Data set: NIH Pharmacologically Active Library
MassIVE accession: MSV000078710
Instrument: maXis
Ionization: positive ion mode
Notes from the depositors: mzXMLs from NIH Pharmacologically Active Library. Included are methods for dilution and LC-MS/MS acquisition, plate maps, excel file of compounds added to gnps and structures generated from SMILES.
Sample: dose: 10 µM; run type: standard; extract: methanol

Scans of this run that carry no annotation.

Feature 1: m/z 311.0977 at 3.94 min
strong (>30%): 180.080 212.050
medium (5-30%): 105.087 133.983 143.949 150.005 158.065 159.085 167.087 170.824 171.059 181.064 186.132 196.091 210.102 222.141 227.064 228.066 234.943 237.179 268.083 269.093 270.084 276.946 294.947
weak (<5%): 212.817

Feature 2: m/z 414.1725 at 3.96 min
strong (>30%): 105.002 109.064 123.058 171.072 185.081 194.078 217.855 232.085 254.083 270.103 273.111 281.086 288.127 311.129 319.126 358.121
medium (5-30%): 129.042 141.081 159.072 170.065 186.087 198.089 199.102 212.074 213.078 225.079 226.284 227.859 286.083 289.124 300.121 301.108 302.142 329.145 343.094 358.237

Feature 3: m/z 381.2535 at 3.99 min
strong (>30%): 125.107 241.155
medium (5-30%): 116.102 116.936 126.106 129.150 154.032 167.001 169.034 177.045 177.138 180.075 183.151 192.933 195.145 202.116 222.157 229.148 229.825 231.948 236.906 239.856 242.149 243.157 250.149 305.163 308.664 323.217 331.214 364.218 366.066

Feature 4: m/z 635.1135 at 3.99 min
strong (>30%): 146.083 220.942 226.015 227.025 230.939 232.933 349.019 367.022 368.025 369.026 377.021
medium (5-30%): 145.073 156.027 175.033 194.965 197.007 204.955 206.950 222.946 237.014 253.003 254.001 280.325 284.995 324.026 348.929 350.013 351.014 360.989 437.094 489.025 490.027 495.075 497.102 499.105 635.109

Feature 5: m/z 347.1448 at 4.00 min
strong (>30%): 180.079
medium (5-30%): 53.951 68.964 78.069 80.969 92.050 95.048 119.001 129.110 130.084 134.992 140.066 145.047 148.935 153.803 154.086 173.035 173.103 180.016 194.191 195.195 199.074 225.040 227.102 328.860 330.168
weak (<5%): 54.070 77.963 224.098

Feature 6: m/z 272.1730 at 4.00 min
strong (>30%): 101.941 118.977 121.952 134.941 152.059 160.103 165.067 166.076 167.083 185.118 198.921
medium (5-30%): 128.978 152.134 168.091 169.853 181.014 182.092 196.111
weak (<5%): 227.078

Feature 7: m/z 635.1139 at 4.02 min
strong (>30%): 194.965 237.020 349.016 350.020 351.014 367.025 368.028 369.024
medium (5-30%): 146.074 160.969 170.092 171.057 177.947 180.086 186.048 196.960 208.999 220.943 223.940 226.013 227.022 229.017 230.933 232.931 235.084 236.006 239.020 252.998 289.755 330.751 339.022 370.022 434.804 465.230 489.009 497.112

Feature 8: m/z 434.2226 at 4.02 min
strong (>30%): 167.082 194.084
medium (5-30%): 117.070 150.171 151.060 152.059 152.999 157.148 165.070 166.080 166.942 168.086 169.097 171.088 174.970 180.059 180.974 222.109 223.109 328.965 388.190
weak (<5%): 180.088 208.085 237.035

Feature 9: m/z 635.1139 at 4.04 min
strong (>30%): 180.078 349.013 367.028 369.025
medium (5-30%): 99.103 103.956 132.048 136.037 154.086 160.169 169.084 194.963 206.946 222.939 226.008 227.023 229.015 230.943 232.937 237.017 238.003 252.097 253.005 257.947 321.021 331.214 348.125 351.018 352.018 363.095 368.027 370.031 377.036 378.022 379.052 489.016

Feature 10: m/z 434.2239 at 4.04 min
strong (>30%): 152.060 165.067 167.084
medium (5-30%): 101.018 109.064 122.890 123.009 137.058 148.042 153.065 166.068 166.090 167.017 168.086 176.088 180.075 181.081 186.080 188.128 192.060 215.076 216.122 222.091 223.099 225.100 231.013 236.123 253.003 275.888 286.970 310.275 314.239 322.817 343.265 376.124 381.800

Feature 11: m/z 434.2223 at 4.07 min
strong (>30%): 126.986 167.082 168.087 179.019 180.083 184.028 186.978 223.107 226.021
medium (5-30%): 165.075 168.058 179.054 195.048 219.029 257.778 260.941 289.711 356.011

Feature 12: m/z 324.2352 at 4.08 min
strong (>30%): 107.049 176.145
medium (5-30%): 79.062 95.081 101.093 108.048 145.069 176.065 177.141 183.165 188.145 191.096 193.140 201.073 204.085 238.167 249.080 296.125
